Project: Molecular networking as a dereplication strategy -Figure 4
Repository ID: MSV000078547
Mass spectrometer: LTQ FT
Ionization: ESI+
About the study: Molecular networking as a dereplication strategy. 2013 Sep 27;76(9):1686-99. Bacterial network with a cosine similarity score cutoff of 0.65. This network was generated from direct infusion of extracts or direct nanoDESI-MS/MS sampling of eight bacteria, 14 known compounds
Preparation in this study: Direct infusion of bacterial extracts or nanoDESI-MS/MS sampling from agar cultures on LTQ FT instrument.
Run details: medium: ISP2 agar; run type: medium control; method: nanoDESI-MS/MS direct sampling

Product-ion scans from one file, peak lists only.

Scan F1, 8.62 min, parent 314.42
116.03 (3%);
119.98 (3%);
129.04 (3%);
130.02 (2%);
131.99 (2%);
133.89 (13%);
135.92 (6%);
139.89 (3%);
147.08 (3%);
180.89 (2%);
183.04 (3%);
195.00 (4%);
196.96 (8%);
198.95 (3%);
201.07 (3%);
215.07 (4%);
216.05 (3%);
216.96 (5%);
223.98 (5%);
224.97 (4%);
242.96 (3%);
254.05 (3%);
255.06 (3%);
256.45 (3%);
268.11 (5%);
268.98 (4%);
269.93 (3%);
271.07 (4%);
277.89 (3%);
295.08 (6%);
295.96 (100%);
296.96 (30%);
298.10 (12%);
304.32 (10%);
305.10 (13%);
305.96 (4%)

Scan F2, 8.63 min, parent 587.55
229.09 (7%);
245.02 (14%);
341.13 (11%);
343.05 (8%);
358.08 (10%);
359.06 (13%);
360.01 (12%);
365.00 (17%);
407.07 (12%);
416.09 (11%);
439.10 (9%);
440.02 (10%);
441.13 (12%);
442.12 (9%);
455.15 (16%);
456.10 (14%);
457.13 (10%);
458.15 (12%);
459.12 (8%);
469.25 (10%);
470.13 (11%);
471.17 (17%);
472.22 (15%);
473.20 (8%);
511.14 (12%);
527.10 (11%);
528.00 (8%);
543.27 (10%);
551.17 (8%);
552.14 (8%);
568.22 (63%);
569.25 (100%);
570.17 (56%);
571.21 (27%);
577.19 (9%);
577.94 (16%)

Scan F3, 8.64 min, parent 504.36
165.95 (15%);
243.91 (13%);
258.04 (9%);
261.07 (9%);
263.03 (13%);
276.08 (12%);
322.91 (8%);
338.14 (7%);
339.05 (10%);
356.04 (9%);
357.07 (13%);
357.97 (11%);
365.10 (9%);
371.08 (9%);
372.03 (24%);
373.06 (19%);
374.06 (9%);
375.19 (12%);
376.15 (12%);
384.07 (7%);
385.09 (7%);
386.12 (9%);
387.15 (38%);
389.19 (15%);
390.16 (8%);
391.10 (11%);
415.09 (7%);
459.06 (9%);
460.09 (7%);
468.05 (13%);
485.09 (61%);
486.13 (100%);
487.11 (36%);
488.15 (7%);
493.56 (8%);
494.46 (25%)

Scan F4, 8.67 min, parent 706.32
362.01 (14%);
362.97 (19%);
444.27 (10%);
479.08 (10%);
525.10 (26%);
540.11 (17%);
543.06 (52%);
555.30 (9%);
573.20 (10%);
574.08 (13%);
576.02 (14%);
577.14 (10%);
579.28 (9%);
587.13 (15%);
587.86 (15%);
589.20 (19%);
590.08 (24%);
592.33 (11%);
615.05 (18%);
617.33 (10%);
632.86 (12%);
641.97 (9%);
643.26 (9%);
645.05 (42%);
652.28 (11%);
659.15 (9%);
662.15 (15%);
663.16 (17%);
669.30 (10%);
670.21 (10%);
671.13 (12%);
684.50 (9%);
687.11 (100%);
688.14 (86%);
689.28 (87%);
695.65 (12%)

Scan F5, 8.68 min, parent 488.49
229.10 (13%);
242.07 (10%);
245.03 (13%);
258.92 (9%);
260.07 (20%);
260.99 (22%);
262.03 (13%);
276.08 (9%);
322.99 (10%);
326.10 (11%);
338.92 (10%);
341.05 (15%);
342.05 (15%);
343.10 (9%);
355.08 (14%);
356.06 (16%);
357.02 (24%);
358.02 (10%);
359.02 (21%);
360.04 (10%);
371.15 (11%);
372.18 (8%);
373.17 (16%);
374.18 (14%);
376.07 (10%);
382.85 (12%);
398.99 (12%);
428.95 (8%);
444.12 (9%);
469.20 (46%);
470.22 (100%);
471.20 (68%);
472.11 (21%);
478.17 (14%);
479.00 (17%);
480.45 (9%)

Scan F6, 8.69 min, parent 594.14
251.00 (15%);
251.92 (4%);
270.95 (6%);
288.98 (6%);
324.85 (100%);
338.27 (7%);
364.97 (56%);
366.03 (10%);
413.10 (9%);
428.16 (7%);
446.03 (7%);
447.12 (7%);
462.03 (6%);
462.93 (6%);
464.06 (6%);
465.10 (7%);
466.23 (5%);
474.14 (5%);
476.17 (10%);
478.17 (10%);
479.17 (7%);
480.20 (4%);
481.17 (5%);
486.35 (15%);
486.93 (12%);
509.03 (5%);
533.16 (5%);
549.13 (9%);
550.14 (7%);
557.10 (6%);
558.14 (7%);
575.16 (53%);
576.14 (57%);
577.19 (18%);
583.99 (21%);
585.06 (7%)

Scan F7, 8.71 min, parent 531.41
188.98 (48%);
189.88 (12%);
288.08 (11%);
303.09 (15%);
338.47 (9%);
349.99 (25%);
350.96 (26%);
359.99 (14%);
364.99 (20%);
365.94 (13%);
367.06 (10%);
368.10 (9%);
383.04 (11%);
384.04 (15%);
384.99 (10%);
398.14 (14%);
398.99 (32%);
400.04 (13%);
401.08 (15%);
402.17 (18%);
413.15 (11%);
414.14 (9%);
415.10 (14%);
416.08 (10%);
417.12 (17%);
418.06 (9%);
470.09 (12%);
471.10 (8%);
487.18 (9%);
496.10 (10%);
512.08 (59%);
513.13 (100%);
514.12 (60%);
515.14 (13%);
521.38 (17%);
522.41 (19%)

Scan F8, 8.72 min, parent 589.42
245.90 (7%);
246.92 (24%);
360.13 (8%);
361.05 (9%);
423.00 (11%);
424.12 (9%);
426.07 (9%);
426.92 (11%);
438.02 (9%);
441.17 (7%);
442.14 (16%);
443.10 (8%);
455.12 (7%);
456.19 (7%);
457.19 (13%);
458.15 (11%);
459.18 (10%);
460.05 (17%);
461.15 (7%);
471.20 (8%);
472.17 (56%);
473.16 (10%);
474.10 (11%);
482.65 (11%);
484.22 (6%);
526.02 (7%);
544.16 (10%);
545.13 (8%);
553.10 (9%);
554.10 (9%);
570.18 (46%);
571.14 (100%);
572.16 (48%);
573.29 (11%);
579.78 (11%);
580.43 (6%)

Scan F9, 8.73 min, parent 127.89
69.08 (3%);
70.05 (2%);
81.01 (13%);
82.03 (12%);
83.13 (4%);
84.09 (4%);
84.92 (13%);
86.06 (6%);
98.04 (2%);
98.94 (17%);
100.04 (6%);
108.89 (100%);
110.05 (10%)

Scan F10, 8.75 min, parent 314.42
116.05 (2%);
119.91 (3%);
129.05 (2%);
132.96 (2%);
133.92 (13%);
135.93 (5%);
139.92 (3%);
166.88 (2%);
185.04 (2%);
194.91 (3%);
197.07 (7%);
198.99 (3%);
201.11 (2%);
213.06 (2%);
215.02 (6%);
217.12 (5%);
223.85 (5%);
224.94 (3%);
243.09 (2%);
253.98 (2%);
255.02 (4%);
258.24 (2%);
268.01 (4%);
268.98 (4%);
270.16 (3%);
271.03 (3%);
284.03 (3%);
286.05 (3%);
295.04 (9%);
295.96 (100%);
297.00 (22%);
298.02 (9%);
304.05 (3%);
304.91 (11%);
305.59 (4%);
306.11 (3%)

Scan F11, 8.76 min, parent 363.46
129.14 (7%);
130.16 (8%);
147.01 (10%);
147.97 (7%);
175.14 (12%);
200.95 (7%);
214.93 (10%);
216.07 (15%);
229.00 (6%);
230.14 (9%);
231.04 (21%);
232.02 (10%);
233.07 (14%);
234.07 (11%);
244.88 (8%);
246.08 (42%);
247.09 (10%);
248.06 (9%);
249.04 (16%);
271.99 (22%);
273.01 (36%);
280.92 (13%);
281.62 (7%);
300.07 (6%);
302.01 (10%);
305.06 (9%);
306.30 (6%);
318.06 (11%);
325.99 (6%);
327.18 (12%);
332.20 (7%);
344.06 (79%);
345.07 (100%);
346.01 (46%);
347.25 (13%);
353.19 (17%)

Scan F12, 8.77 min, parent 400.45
156.96 (15%);
175.02 (32%);
187.12 (11%);
215.04 (45%);
225.05 (13%);
229.05 (67%);
230.01 (31%);
244.10 (16%);
244.98 (19%);
251.00 (10%);
252.96 (27%);
268.04 (29%);
269.01 (19%);
270.02 (52%);
270.97 (12%);
272.04 (11%);
284.03 (11%);
286.06 (42%);
286.96 (12%);
288.10 (58%);
301.10 (10%);
309.99 (9%);
339.12 (11%);
341.03 (11%);
355.00 (18%);
356.12 (17%);
357.08 (15%);
364.00 (13%);
365.07 (17%);
381.07 (49%);
382.09 (100%);
383.08 (83%);
384.11 (67%);
390.57 (24%);
391.23 (29%);
391.95 (22%)

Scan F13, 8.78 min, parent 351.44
129.04 (8%);
186.15 (8%);
202.94 (8%);
204.20 (7%);
216.97 (19%);
219.20 (7%);
229.98 (16%);
231.04 (9%);
237.20 (12%);
253.17 (12%);
259.95 (7%);
275.95 (8%);
277.12 (7%);
288.14 (10%);
290.96 (27%);
292.06 (12%);
293.10 (11%);
303.95 (8%);
305.16 (10%);
306.08 (14%);
307.14 (12%);
307.88 (7%);
314.06 (14%);
315.10 (12%);
320.87 (7%);
322.21 (8%);
323.22 (8%);
332.01 (54%);
333.01 (100%);
333.97 (42%);
335.20 (18%);
341.12 (9%);
341.63 (18%);
342.20 (14%);
342.72 (14%);
343.25 (16%)

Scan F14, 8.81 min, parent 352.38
129.09 (8%);
175.10 (7%);
189.05 (8%);
205.04 (9%);
216.85 (56%);
222.92 (19%);
226.02 (6%);
237.05 (10%);
238.25 (7%);
239.09 (7%);
251.90 (12%);
261.08 (8%);
261.97 (15%);
263.06 (6%);
272.09 (10%);
278.07 (10%);
278.74 (8%);
280.11 (6%);
286.18 (8%);
288.06 (12%);
291.11 (8%);
292.06 (20%);
305.01 (7%);
306.09 (18%);
307.04 (17%);
308.18 (14%);
309.21 (6%);
316.11 (8%);
333.05 (47%);
334.05 (100%);
335.07 (80%);
336.06 (8%);
341.91 (6%);
342.59 (24%);
343.15 (19%);
343.80 (9%)

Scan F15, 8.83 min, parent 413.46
203.01 (16%);
211.05 (9%);
215.01 (9%);
217.07 (12%);
226.02 (14%);
229.01 (39%);
232.95 (10%);
244.03 (24%);
244.94 (9%);
265.02 (9%);
266.98 (9%);
281.00 (12%);
282.99 (13%);
284.00 (12%);
286.04 (14%);
295.02 (9%);
298.14 (9%);
299.05 (23%);
300.11 (17%);
301.08 (40%);
314.07 (11%);
322.11 (11%);
351.93 (11%);
353.00 (15%);
368.02 (11%);
369.09 (18%);
370.12 (8%);
377.08 (9%);
378.15 (11%);
394.10 (50%);
395.08 (100%);
396.08 (71%);
397.23 (15%);
403.44 (27%);
404.20 (12%);
404.91 (27%)

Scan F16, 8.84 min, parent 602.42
259.05 (7%);
260.08 (12%);
373.03 (7%);
375.09 (8%);
385.08 (7%);
398.07 (9%);
416.15 (8%);
422.09 (8%);
431.11 (7%);
454.17 (13%);
455.07 (16%);
456.18 (16%);
470.06 (19%);
471.05 (14%);
472.11 (10%);
473.12 (15%);
474.12 (12%);
482.25 (7%);
484.21 (19%);
485.27 (11%);
486.16 (10%);
487.19 (10%);
488.16 (9%);
513.18 (7%);
527.09 (31%);
528.09 (11%);
543.02 (13%);
557.07 (14%);
558.20 (8%);
566.11 (11%);
567.14 (8%);
583.21 (55%);
584.21 (100%);
585.20 (63%);
586.28 (16%);
592.77 (11%)

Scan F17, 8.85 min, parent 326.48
110.06 (6%);
156.06 (23%);
166.11 (5%);
194.00 (8%);
195.06 (13%);
195.93 (5%);
196.93 (9%);
210.99 (19%);
211.99 (11%);
212.94 (14%);
225.07 (5%);
225.99 (6%);
227.07 (10%);
229.05 (25%);
230.13 (5%);
237.00 (8%);
251.00 (9%);
254.02 (10%);
254.99 (6%);
256.23 (6%);
279.01 (10%);
280.15 (12%);
281.01 (16%);
282.04 (10%);
283.06 (9%);
290.22 (6%);
291.04 (7%);
297.05 (6%);
298.02 (6%);
307.03 (58%);
308.04 (100%);
309.02 (36%);
310.02 (7%);
315.99 (7%);
316.69 (17%);
317.39 (9%)

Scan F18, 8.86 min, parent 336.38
128.95 (8%);
166.09 (10%);
170.98 (12%);
173.02 (9%);
174.92 (16%);
202.96 (6%);
203.95 (34%);
204.88 (12%);
208.96 (7%);
216.06 (6%);
217.01 (15%);
217.94 (9%);
223.04 (7%);
239.02 (6%);
246.02 (8%);
256.96 (24%);
271.96 (13%);
275.18 (11%);
275.91 (16%);
277.01 (58%);
278.09 (7%);
278.82 (9%);
279.73 (16%);
287.30 (9%);
289.02 (13%);
290.06 (8%);
290.93 (14%);
292.19 (8%);
301.13 (12%);
317.05 (71%);
318.05 (72%);
319.04 (100%);
320.14 (7%);
326.50 (19%);
327.13 (14%);
327.87 (12%)

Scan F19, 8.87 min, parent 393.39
129.01 (7%);
133.96 (12%);
223.05 (7%);
228.06 (26%);
228.98 (11%);
229.98 (7%);
244.02 (7%);
245.02 (12%);
245.86 (13%);
246.97 (14%);
260.91 (13%);
261.97 (8%);
263.96 (9%);
264.95 (14%);
273.01 (8%);
274.10 (14%);
275.05 (20%);
276.02 (38%);
277.17 (18%);
280.10 (8%);
281.11 (9%);
322.14 (12%);
323.12 (15%);
327.98 (14%);
348.00 (15%);
349.04 (7%);
350.06 (9%);
357.12 (14%);
358.12 (11%);
374.08 (37%);
375.10 (100%);
376.09 (72%);
377.20 (10%);
383.09 (10%);
383.96 (25%);
384.68 (29%)

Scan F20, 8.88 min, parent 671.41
324.87 (82%);
326.01 (11%);
328.00 (7%);
328.88 (17%);
347.08 (20%);
364.90 (22%);
426.05 (7%);
442.29 (7%);
445.29 (7%);
457.24 (7%);
486.81 (14%);
491.20 (9%);
509.04 (75%);
510.06 (17%);
523.28 (9%);
524.16 (12%);
539.08 (13%);
540.05 (11%);
541.17 (9%);
542.22 (9%);
543.21 (13%);
555.12 (11%);
556.11 (10%);
557.08 (16%);
603.78 (8%);
626.24 (9%);
627.14 (13%);
628.17 (8%);
635.17 (10%);
636.15 (10%);
652.11 (93%);
653.17 (100%);
654.21 (71%);
655.29 (8%);
661.03 (13%);
661.87 (10%)

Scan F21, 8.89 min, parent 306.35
104.90 (4%);
111.97 (11%);
128.95 (10%);
147.10 (6%);
157.12 (6%);
158.10 (7%);
173.93 (31%);
175.06 (15%);
175.98 (9%);
184.98 (4%);
201.10 (7%);
205.05 (9%);
205.98 (12%);
219.03 (8%);
244.96 (13%);
246.02 (18%);
247.07 (8%);
248.30 (4%);
258.99 (10%);
260.11 (7%);
260.98 (14%);
262.01 (15%);
262.97 (7%);
268.87 (4%);
269.97 (5%);
272.05 (4%);
275.98 (8%);
277.03 (4%);
285.01 (4%);
286.93 (57%);
288.03 (100%);
288.98 (46%);
290.14 (8%);
296.32 (15%);
297.07 (4%);
297.58 (7%)

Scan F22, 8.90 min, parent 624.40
280.90 (14%);
282.06 (14%);
288.98 (8%);
324.18 (11%);
324.90 (79%);
325.91 (23%);
365.10 (11%);
381.01 (9%);
396.03 (16%);
442.14 (13%);
460.18 (8%);
461.10 (8%);
463.06 (8%);
477.14 (10%);
478.01 (11%);
486.46 (9%);
487.15 (12%);
492.15 (11%);
494.13 (21%);
496.20 (10%);
506.00 (10%);
507.16 (10%);
508.08 (13%);
509.13 (15%);
510.19 (19%);
512.09 (9%);
563.17 (9%);
580.22 (15%);
581.33 (12%);
588.05 (17%);
605.14 (100%);
606.18 (90%);
607.15 (68%);
608.23 (17%);
614.13 (19%);
615.09 (10%)

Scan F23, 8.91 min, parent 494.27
250.97 (10%);
263.07 (8%);
264.16 (10%);
305.00 (8%);
328.02 (14%);
331.18 (16%);
346.21 (6%);
347.08 (9%);
349.09 (6%);
362.08 (13%);
363.02 (9%);
363.97 (22%);
365.08 (15%);
366.03 (6%);
373.18 (8%);
378.13 (10%);
379.11 (25%);
380.06 (17%);
381.19 (10%);
394.02 (5%);
395.10 (9%);
428.48 (5%);
433.03 (6%);
436.17 (7%);
439.00 (9%);
447.26 (8%);
449.12 (19%);
450.16 (16%);
457.25 (9%);
458.12 (10%);
475.18 (100%);
476.13 (77%);
477.20 (22%);
483.77 (11%);
484.33 (27%);
484.86 (9%)

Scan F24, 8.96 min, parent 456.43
157.97 (4%);
214.99 (2%);
226.99 (2%);
229.02 (8%);
244.06 (9%);
245.04 (14%);
276.04 (3%);
308.06 (3%);
324.09 (2%);
325.07 (3%);
325.99 (4%);
328.11 (2%);
338.11 (4%);
339.09 (3%);
340.07 (2%);
341.13 (3%);
342.09 (4%);
343.13 (3%);
366.18 (2%);
372.07 (2%);
380.19 (20%);
396.11 (3%);
397.33 (3%);
398.22 (100%);
411.09 (3%);
412.14 (2%);
413.17 (2%);
420.12 (2%);
421.08 (2%);
437.13 (9%);
438.08 (47%);
439.13 (15%);
440.19 (3%);
446.20 (2%);
446.88 (5%);
447.77 (2%)

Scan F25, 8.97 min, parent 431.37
129.13 (10%);
202.94 (32%);
203.93 (18%);
215.16 (12%);
227.92 (12%);
229.03 (15%);
229.97 (19%);
250.97 (9%);
260.09 (14%);
285.00 (10%);
298.08 (10%);
299.08 (17%);
299.99 (12%);
301.00 (14%);
301.90 (11%);
303.01 (10%);
304.08 (9%);
310.00 (13%);
311.08 (17%);
312.03 (9%);
312.96 (10%);
315.18 (13%);
317.11 (9%);
324.62 (16%);
370.97 (10%);
386.20 (12%);
387.22 (8%);
395.13 (24%);
396.19 (18%);
412.11 (66%);
413.16 (100%);
414.09 (100%);
415.14 (36%);
421.45 (16%);
422.39 (19%);
423.30 (8%)

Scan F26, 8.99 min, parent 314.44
119.98 (3%);
129.00 (3%);
134.02 (3%);
135.98 (3%);
155.99 (2%);
166.01 (3%);
195.05 (2%);
196.02 (3%);
197.02 (5%);
198.92 (2%);
200.05 (2%);
212.98 (2%);
215.07 (3%);
216.13 (3%);
216.93 (5%);
223.98 (4%);
224.95 (4%);
240.07 (2%);
243.04 (3%);
255.08 (4%);
257.08 (3%);
267.16 (5%);
268.06 (3%);
268.97 (5%);
270.13 (5%);
271.07 (5%);
277.92 (6%);
279.08 (2%);
285.00 (2%);
295.05 (13%);
296.01 (100%);
297.03 (19%);
298.12 (8%);
304.36 (6%);
305.17 (3%);
305.67 (5%)

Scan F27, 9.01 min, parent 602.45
260.02 (12%);
357.25 (8%);
371.12 (7%);
373.06 (7%);
374.07 (8%);
398.10 (9%);
430.86 (9%);
438.15 (9%);
454.19 (15%);
455.07 (16%);
456.06 (8%);
470.15 (11%);
471.12 (16%);
472.19 (7%);
473.12 (15%);
474.29 (16%);
482.10 (9%);
483.15 (8%);
484.17 (14%);
485.14 (16%);
486.08 (11%);
487.26 (12%);
488.23 (14%);
527.04 (38%);
528.15 (9%);
543.08 (9%);
557.17 (13%);
558.18 (10%);
566.25 (9%);
567.24 (10%);
583.09 (51%);
584.12 (100%);
585.18 (72%);
586.20 (18%);
592.26 (13%);
593.35 (8%)

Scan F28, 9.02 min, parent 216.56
69.98 (29%);
71.00 (6%);
71.98 (78%);
86.10 (2%);
114.93 (3%);
115.97 (49%);
116.91 (42%);
117.94 (21%);
121.15 (1%);
128.97 (3%);
129.91 (4%);
142.98 (1%);
144.03 (11%);
147.00 (2%);
157.07 (4%);
159.01 (4%);
165.94 (2%);
167.95 (2%);
169.12 (3%);
169.97 (12%);
170.97 (19%);
171.92 (4%);
172.90 (4%);
173.96 (1%);
174.76 (2%);
180.94 (2%);
186.01 (3%);
187.07 (2%);
188.11 (4%);
189.08 (7%);
192.75 (2%);
197.96 (50%);
198.94 (100%);
199.99 (14%);
207.48 (7%);
208.17 (2%)

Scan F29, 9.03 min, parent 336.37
129.01 (9%);
147.00 (7%);
166.05 (16%);
171.00 (11%);
173.07 (7%);
175.11 (11%);
203.13 (6%);
204.00 (48%);
205.02 (7%);
214.94 (6%);
216.96 (17%);
218.12 (10%);
245.22 (8%);
246.06 (11%);
247.08 (9%);
256.96 (9%);
261.05 (8%);
272.07 (14%);
273.15 (6%);
274.93 (11%);
275.86 (26%);
276.99 (77%);
279.72 (27%);
289.07 (11%);
290.03 (11%);
291.02 (18%);
292.17 (16%);
293.19 (8%);
301.07 (18%);
307.04 (10%);
308.14 (7%);
317.07 (100%);
318.05 (99%);
319.10 (89%);
326.45 (44%);
327.49 (26%)

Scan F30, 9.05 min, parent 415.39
129.11 (20%);
175.05 (9%);
187.06 (10%);
203.01 (65%);
204.07 (12%);
215.01 (24%);
226.01 (13%);
229.03 (58%);
234.89 (14%);
242.06 (11%);
244.05 (25%);
244.98 (21%);
245.98 (12%);
260.14 (19%);
267.99 (12%);
270.13 (9%);
283.07 (17%);
284.04 (23%);
285.13 (21%);
286.13 (21%);
287.00 (11%);
288.19 (34%);
299.04 (12%);
301.05 (20%);
302.05 (16%);
303.11 (10%);
354.97 (10%);
370.04 (11%);
371.01 (11%);
396.11 (54%);
397.10 (100%);
398.11 (78%);
399.09 (38%);
405.14 (11%);
405.94 (26%);
406.75 (17%)

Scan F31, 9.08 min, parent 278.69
86.02 (6%);
116.04 (3%);
118.07 (2%);
119.99 (4%);
129.01 (20%);
133.95 (2%);
135.92 (2%);
146.84 (2%);
148.98 (2%);
165.98 (4%);
176.87 (2%);
187.97 (2%);
193.06 (2%);
203.00 (1%);
203.90 (3%);
204.95 (5%);
209.20 (2%);
211.76 (2%);
218.02 (3%);
221.11 (2%);
232.12 (7%);
233.05 (4%);
234.01 (6%);
234.88 (4%);
236.13 (2%);
237.10 (1%);
248.07 (2%);
250.02 (2%);
251.07 (2%);
255.36 (3%);
258.01 (1%);
259.98 (100%);
261.01 (24%);
262.11 (7%);
268.88 (9%);
269.80 (3%)

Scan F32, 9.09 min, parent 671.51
324.93 (61%);
325.89 (12%);
329.07 (38%);
346.95 (21%);
364.96 (17%);
444.12 (11%);
486.18 (8%);
486.78 (9%);
508.18 (8%);
509.09 (63%);
510.10 (17%);
524.19 (13%);
525.38 (14%);
539.19 (16%);
540.14 (10%);
543.10 (9%);
553.23 (9%);
555.08 (15%);
556.03 (14%);
557.28 (16%);
559.08 (10%);
597.47 (13%);
605.34 (12%);
610.26 (9%);
626.21 (8%);
627.22 (12%);
628.26 (12%);
634.10 (9%);
635.16 (12%);
636.24 (8%);
652.19 (69%);
653.21 (100%);
654.24 (60%);
655.23 (11%);
661.03 (17%);
662.55 (9%)

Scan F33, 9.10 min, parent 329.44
116.03 (18%);
117.91 (12%);
135.95 (79%);
166.93 (53%);
172.99 (7%);
175.01 (6%);
185.05 (12%);
196.95 (33%);
198.98 (9%);
202.10 (6%);
210.99 (28%);
212.03 (12%);
212.99 (16%);
214.00 (20%);
215.13 (16%);
216.92 (14%);
229.06 (12%);
239.02 (6%);
239.96 (11%);
258.07 (7%);
258.98 (7%);
268.84 (6%);
281.97 (8%);
283.00 (13%);
283.99 (14%);
285.08 (10%);
285.99 (7%);
293.00 (7%);
310.01 (96%);
311.03 (100%);
312.05 (71%);
313.22 (6%);
319.14 (8%);
319.69 (19%);
320.21 (7%);
320.81 (15%)

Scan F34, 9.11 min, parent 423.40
213.03 (12%);
229.13 (10%);
241.08 (5%);
242.02 (8%);
242.93 (10%);
258.15 (6%);
273.93 (20%);
276.08 (8%);
277.00 (10%);
291.02 (6%);
291.99 (13%);
294.06 (11%);
294.92 (8%);
295.99 (5%);
305.06 (5%);
306.09 (12%);
310.02 (9%);
326.06 (5%);
333.81 (6%);
338.13 (13%);
339.08 (6%);
362.87 (5%);
364.51 (5%);
365.05 (19%);
379.09 (5%);
380.09 (6%);
386.13 (16%);
387.10 (18%);
388.12 (6%);
404.17 (100%);
405.12 (88%);
406.10 (31%);
407.03 (12%);
413.12 (9%);
413.99 (17%);
414.91 (10%)

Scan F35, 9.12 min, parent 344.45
118.05 (13%);
129.02 (21%);
132.02 (11%);
147.06 (23%);
157.02 (26%);
175.08 (50%);
197.03 (24%);
210.99 (37%);
212.02 (19%);
213.00 (47%);
226.08 (16%);
227.03 (31%);
228.05 (33%);
229.02 (16%);
230.00 (12%);
232.06 (12%);
232.85 (10%);
254.13 (20%);
255.05 (19%);
256.14 (19%);
269.96 (16%);
272.08 (15%);
283.15 (11%);
283.91 (10%);
286.13 (9%);
297.12 (10%);
299.06 (12%);
301.11 (13%);
310.07 (30%);
325.07 (94%);
326.11 (100%);
327.13 (66%);
328.14 (48%);
334.06 (12%);
334.92 (21%);
335.66 (20%)

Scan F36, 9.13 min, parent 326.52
152.03 (5%);
155.92 (24%);
165.98 (9%);
188.02 (6%);
194.94 (16%);
195.99 (7%);
197.08 (10%);
209.10 (5%);
210.97 (18%);
212.04 (16%);
213.08 (11%);
226.94 (19%);
228.02 (9%);
229.10 (45%);
237.11 (14%);
250.94 (16%);
254.08 (13%);
255.17 (8%);
256.24 (6%);
266.01 (6%);
278.99 (13%);
280.02 (9%);
281.03 (14%);
282.05 (18%);
283.09 (8%);
289.90 (5%);
297.21 (9%);
307.07 (50%);
308.07 (100%);
308.98 (38%);
309.96 (12%);
312.14 (5%);
316.11 (16%);
316.64 (16%);
317.16 (9%);
317.85 (5%)

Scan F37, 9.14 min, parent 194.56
70.08 (13%);
72.04 (8%);
80.07 (5%);
84.06 (7%);
85.94 (19%);
94.82 (5%);
108.03 (6%);
109.09 (7%);
109.98 (9%);
122.03 (5%);
123.01 (19%);
124.00 (17%);
124.96 (22%);
131.97 (8%);
134.05 (9%);
136.04 (10%);
137.99 (17%);
147.12 (9%);
147.96 (42%);
148.99 (26%);
150.05 (22%);
150.99 (14%);
152.05 (8%);
152.94 (39%);
164.00 (5%);
165.02 (9%);
165.98 (31%);
167.01 (88%);
168.10 (5%);
174.95 (7%);
175.96 (44%);
176.99 (100%);
178.01 (30%);
184.91 (17%);
185.96 (55%);
186.59 (5%)

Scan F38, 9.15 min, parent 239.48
108.06 (5%);
110.01 (9%);
125.88 (19%);
135.92 (25%);
137.94 (9%);
139.84 (13%);
149.93 (6%);
150.96 (23%);
151.96 (7%);
153.09 (6%);
155.00 (7%);
162.94 (6%);
166.06 (6%);
167.11 (5%);
168.08 (6%);
169.07 (10%);
175.09 (5%);
178.12 (5%);
178.95 (13%);
179.95 (6%);
181.97 (12%);
193.04 (42%);
194.00 (38%);
194.98 (81%);
196.14 (14%);
197.03 (5%);
198.00 (6%);
209.04 (18%);
209.96 (8%);
211.02 (13%);
211.98 (7%);
215.67 (5%);
220.95 (82%);
221.96 (100%);
223.05 (25%);
229.53 (9%)

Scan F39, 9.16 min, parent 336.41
129.08 (10%);
147.08 (6%);
155.14 (7%);
166.07 (11%);
171.00 (6%);
175.05 (11%);
188.96 (9%);
204.03 (30%);
207.81 (6%);
216.01 (7%);
216.88 (12%);
221.06 (8%);
239.03 (8%);
245.05 (10%);
245.92 (12%);
247.12 (9%);
271.98 (12%);
273.02 (7%);
274.86 (7%);
275.95 (23%);
276.98 (71%);
279.57 (15%);
289.10 (14%);
290.06 (16%);
291.11 (11%);
292.00 (10%);
293.09 (7%);
300.03 (8%);
307.08 (6%);
308.00 (8%);
317.05 (100%);
318.02 (94%);
319.05 (60%);
326.10 (15%);
326.84 (52%);
327.60 (10%)

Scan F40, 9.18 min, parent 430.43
129.04 (8%);
202.98 (100%);
204.01 (20%);
215.03 (11%);
217.05 (8%);
229.07 (19%);
230.10 (18%);
244.05 (10%);
245.00 (9%);
248.98 (12%);
249.95 (11%);
260.02 (11%);
268.01 (8%);
284.01 (8%);
297.98 (12%);
298.99 (19%);
299.94 (11%);
301.00 (11%);
302.12 (14%);
310.03 (10%);
311.06 (10%);
313.00 (9%);
314.06 (10%);
341.11 (9%);
370.08 (13%);
385.07 (9%);
386.13 (8%);
387.08 (15%);
395.10 (15%);
411.14 (55%);
412.13 (86%);
413.11 (76%);
414.20 (13%);
420.16 (13%);
420.75 (12%);
421.96 (10%)
